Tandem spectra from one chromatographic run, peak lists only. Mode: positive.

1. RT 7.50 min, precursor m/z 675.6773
| m/z | rel. int. |
|---|---|
| 585.3156 | 23 |
| 613.3085 | 16 |
| 629.4365 | 13 |
| 631.3172 | 100 |
| 632.3201 | 33 |
| 633.2684 | 9 |
| 647.3611 | 19 |
| 656.3671 | 11 |
| 657.3217 | 73 |
| 658.3231 | 29 |

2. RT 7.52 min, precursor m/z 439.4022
| m/z | rel. int. |
|---|---|
| 238.1497 | 43 |
| 247.1093 | 61 |
| 248.1311 | 28 |
| 249.0999 | 31 |
| 265.1421 | 68 |
| 266.1603 | 100 |
| 267.0963 | 30 |
| 393.2064 | 33 |
| 420.1852 | 32 |
| 421.2319 | 55 |

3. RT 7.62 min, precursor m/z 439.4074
| m/z | rel. int. |
|---|---|
| 238.1931 | 51 |
| 239.1534 | 38 |
| 247.1059 | 60 |
| 248.1193 | 36 |
| 249.1310 | 28 |
| 265.1345 | 74 |
| 266.1461 | 100 |
| 267.1213 | 26 |
| 393.2591 | 39 |
| 420.1725 | 37 |

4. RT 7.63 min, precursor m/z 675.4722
| m/z | rel. int. |
|---|---|
| 585.2627 | 16 |
| 613.3139 | 17 |
| 629.3114 | 14 |
| 630.3132 | 10 |
| 631.2857 | 100 |
| 632.2617 | 26 |
| 647.4224 | 16 |
| 656.3254 | 13 |
| 657.2922 | 70 |
| 658.3168 | 26 |

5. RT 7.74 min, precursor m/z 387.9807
| m/z | rel. int. |
|---|---|
| 314.2751 | 40 |
| 315.2671 | 6 |
| 326.2819 | 7 |
| 350.2864 | 11 |
| 352.2982 | 100 |
| 353.3353 | 16 |
| 368.2874 | 90 |
| 369.2757 | 22 |
| 370.3129 | 81 |
| 371.2698 | 12 |

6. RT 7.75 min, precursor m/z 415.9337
| m/z | rel. int. |
|---|---|
| 252.0643 | 8 |
| 266.0934 | 9 |
| 318.9772 | 17 |
| 353.1349 | 12 |
| 378.1796 | 18 |
| 382.0867 | 8 |
| 396.2938 | 100 |
| 397.1828 | 34 |
| 397.3548 | 10 |
| 398.1320 | 27 |

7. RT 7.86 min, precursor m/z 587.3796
| m/z | rel. int. |
|---|---|
| 171.0722 | 6 |
| 301.2036 | 4 |
| 305.1844 | 4 |
| 319.1792 | 6 |
| 389.2789 | 81 |
| 390.2773 | 23 |
| 407.2976 | 15 |
| 554.9832 | 100 |
| 555.9899 | 32 |
| 556.9927 | 7 |

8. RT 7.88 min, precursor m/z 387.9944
| m/z | rel. int. |
|---|---|
| 272.1830 | 5 |
| 284.2009 | 8 |
| 314.2535 | 5 |
| 334.3180 | 6 |
| 352.3123 | 100 |
| 353.2747 | 6 |
| 368.2800 | 30 |
| 369.2963 | 7 |
| 370.3014 | 77 |
| 371.2716 | 7 |

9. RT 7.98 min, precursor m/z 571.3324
| m/z | rel. int. |
|---|---|
| 511.0125 | 27 |
| 512.0381 | 12 |
| 524.9883 | 4 |
| 539.0121 | 24 |
| 539.9713 | 6 |
| 541.0171 | 11 |
| 541.9342 | 4 |
| 555.9659 | 100 |
| 556.9764 | 29 |
| 557.9614 | 5 |

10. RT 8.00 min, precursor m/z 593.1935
| m/z | rel. int. |
|---|---|
| 532.9815 | 13 |
| 546.9420 | 30 |
| 547.9794 | 12 |
| 557.2884 | 12 |
| 561.9428 | 38 |
| 562.9225 | 53 |
| 563.8644 | 13 |
| 565.0181 | 100 |
| 565.9896 | 18 |
| 577.9497 | 16 |

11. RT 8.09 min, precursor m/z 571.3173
| m/z | rel. int. |
|---|---|
| 511.0210 | 32 |
| 512.0024 | 13 |
| 524.9963 | 6 |
| 538.9950 | 20 |
| 540.0154 | 6 |
| 540.9839 | 9 |
| 552.9571 | 14 |
| 556.0089 | 100 |
| 556.9635 | 29 |
| 557.9543 | 8 |

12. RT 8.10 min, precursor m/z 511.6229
| m/z | rel. int. |
|---|---|
| 214.0850 | 61 |
| 215.0915 | 8 |
| 232.0888 | 9 |
| 383.2087 | 4 |
| 492.4056 | 3 |
| 493.2269 | 15 |
| 494.2455 | 100 |
| 495.2567 | 34 |
| 496.1839 | 6 |
| 496.3222 | 3 |

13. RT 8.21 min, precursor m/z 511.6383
| m/z | rel. int. |
|---|---|
| 214.1172 | 61 |
| 215.1097 | 7 |
| 232.0762 | 10 |
| 377.1996 | 5 |
| 400.2812 | 7 |
| 466.0733 | 5 |
| 492.1910 | 14 |
| 493.2066 | 20 |
| 494.2380 | 100 |
| 495.2132 | 35 |

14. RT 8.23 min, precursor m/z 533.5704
| m/z | rel. int. |
|---|---|
| 354.3685 | 40 |
| 372.3125 | 21 |
| 387.2379 | 38 |
| 405.2442 | 68 |
| 406.2757 | 19 |
| 488.2729 | 97 |
| 489.2762 | 39 |
| 515.2662 | 38 |
| 516.2771 | 100 |
| 517.2135 | 56 |

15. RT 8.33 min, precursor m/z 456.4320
| m/z | rel. int. |
|---|---|
| 364.2366 | 7 |
| 382.2608 | 7 |
| 394.3212 | 13 |
| 402.3569 | 12 |
| 410.3883 | 8 |
| 420.3601 | 85 |
| 421.3264 | 29 |
| 437.3965 | 7 |
| 438.3387 | 100 |
| 439.3280 | 34 |

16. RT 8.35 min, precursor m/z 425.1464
| m/z | rel. int. |
|---|---|
| 295.1745 | 23 |
| 313.1996 | 48 |
| 323.1760 | 16 |
| 341.1776 | 55 |
| 371.2794 | 14 |
| 389.3139 | 18 |
| 397.2867 | 15 |
| 405.2550 | 15 |
| 407.2530 | 100 |
| 408.2937 | 18 |

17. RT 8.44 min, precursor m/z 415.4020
| m/z | rel. int. |
|---|---|
| 119.1293 | 100 |
| 120.1311 | 8 |
| 127.0631 | 7 |
| 133.0733 | 13 |
| 247.0195 | 8 |
| 277.0852 | 14 |
| 279.0983 | 10 |
| 295.0521 | 38 |
| 296.0423 | 5 |
| 397.1805 | 17 |

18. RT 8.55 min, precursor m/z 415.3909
| m/z | rel. int. |
|---|---|
| 119.1057 | 100 |
| 120.1313 | 10 |
| 127.0640 | 9 |
| 133.1036 | 17 |
| 247.0248 | 5 |
| 277.0683 | 12 |
| 279.0524 | 11 |
| 295.0483 | 36 |
| 397.0954 | 12 |
| 398.1460 | 5 |

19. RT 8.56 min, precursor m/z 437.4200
| m/z | rel. int. |
|---|---|
| 161.1674 | 6 |
| 303.0893 | 100 |
| 304.0534 | 7 |
| 407.2199 | 14 |
| 408.2944 | 6 |
| 417.2148 | 7 |
| 418.3526 | 19 |
| 419.2338 | 19 |
| 420.2595 | 6 |
| 421.2059 | 7 |

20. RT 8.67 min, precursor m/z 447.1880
| m/z | rel. int. |
|---|---|
| 247.1793 | 38 |
| 248.1759 | 10 |
| 399.2921 | 2 |
| 411.3042 | 4 |
| 417.2878 | 1 |
| 427.3219 | 7 |
| 428.2809 | 2 |
| 429.2896 | 100 |
| 430.2862 | 28 |
| 445.2663 | 2 |

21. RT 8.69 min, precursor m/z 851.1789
| m/z | rel. int. |
|---|---|
| 437.1731 | 100 |
| 706.3389 | 17 |
| 788.1713 | 5 |
| 830.4093 | 8 |
| 831.0222 | 5 |
| 831.2887 | 5 |
| 832.1826 | 7 |
| 832.4501 | 4 |
| 833.5020 | 7 |
| 835.6123 | 7 |

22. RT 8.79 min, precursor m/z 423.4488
| m/z | rel. int. |
|---|---|
| 201.1581 | 2 |
| 209.0857 | 2 |
| 215.1228 | 2 |
| 249.1442 | 2 |
| 267.1643 | 100 |
| 268.1460 | 20 |
| 269.2612 | 5 |
| 387.2863 | 4 |
| 405.2307 | 37 |
| 406.2299 | 7 |

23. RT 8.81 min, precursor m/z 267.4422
| m/z | rel. int. |
|---|---|
| 157.0818 | 5 |
| 193.0932 | 5 |
| 195.1103 | 9 |
| 205.0908 | 7 |
| 207.1175 | 16 |
| 222.1730 | 8 |
| 234.0884 | 6 |
| 249.1532 | 100 |
| 250.1382 | 21 |
| 251.1186 | 10 |

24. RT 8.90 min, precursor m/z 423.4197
| m/z | rel. int. |
|---|---|
| 155.1014 | 12 |
| 249.1445 | 11 |
| 267.1454 | 100 |
| 268.1207 | 6 |
| 379.2567 | 16 |
| 387.2481 | 16 |
| 395.2002 | 17 |
| 404.2320 | 6 |
| 405.2534 | 75 |
| 406.2591 | 20 |

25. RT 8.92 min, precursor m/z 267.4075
| m/z | rel. int. |
|---|---|
| 104.8968 | 9 |
| 142.9857 | 11 |
| 154.9387 | 10 |
| 189.0539 | 12 |
| 207.1142 | 11 |
| 207.9771 | 9 |
| 221.1160 | 9 |
| 248.0364 | 16 |
| 249.1055 | 100 |
| 250.1399 | 24 |

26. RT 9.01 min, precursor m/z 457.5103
| m/z | rel. int. |
|---|---|
| 336.2224 | 32 |
| 337.2183 | 7 |
| 354.2174 | 100 |
| 355.2214 | 28 |
| 421.2452 | 15 |
| 422.2157 | 6 |
| 438.2891 | 21 |
| 439.2385 | 76 |
| 440.2448 | 20 |
| 441.2697 | 14 |

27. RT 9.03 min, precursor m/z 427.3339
| m/z | rel. int. |
|---|---|
| 196.0901 | 32 |
| 214.1360 | 71 |
| 231.1962 | 29 |
| 245.1956 | 51 |
| 300.1786 | 50 |
| 314.1831 | 49 |
| 321.1573 | 25 |
| 390.2755 | 21 |
| 408.2801 | 100 |
| 409.2825 | 73 |

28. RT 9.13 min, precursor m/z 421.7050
| m/z | rel. int. |
|---|---|
| 247.1381 | 6 |
| 249.1732 | 33 |
| 250.1329 | 9 |
| 265.1730 | 12 |
| 267.1574 | 100 |
| 268.1768 | 20 |
| 385.2576 | 5 |
| 403.2420 | 36 |
| 404.2529 | 14 |
| 405.2662 | 3 |

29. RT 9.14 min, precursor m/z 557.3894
| m/z | rel. int. |
|---|---|
| 497.0849 | 2 |
| 511.0116 | 2 |
| 513.1009 | 7 |
| 514.0388 | 3 |
| 525.0121 | 37 |
| 526.0277 | 30 |
| 527.0540 | 8 |
| 539.0275 | 100 |
| 540.0144 | 35 |
| 541.0792 | 7 |

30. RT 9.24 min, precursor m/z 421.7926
| m/z | rel. int. |
|---|---|
| 155.1099 | 48 |
| 167.0847 | 34 |
| 207.1156 | 33 |
| 225.0945 | 28 |
| 249.1420 | 61 |
| 263.1379 | 34 |
| 265.1451 | 29 |
| 267.1704 | 71 |
| 395.2616 | 100 |
| 403.2176 | 34 |

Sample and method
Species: Fungi
Instrument: amaZon X
Preparation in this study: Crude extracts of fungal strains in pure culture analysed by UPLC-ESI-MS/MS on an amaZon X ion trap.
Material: crude extract of pure fungal culture
Setting: root endosphere isolate
Method: UPLC-ESI-MS/MS, amaZon X
Title: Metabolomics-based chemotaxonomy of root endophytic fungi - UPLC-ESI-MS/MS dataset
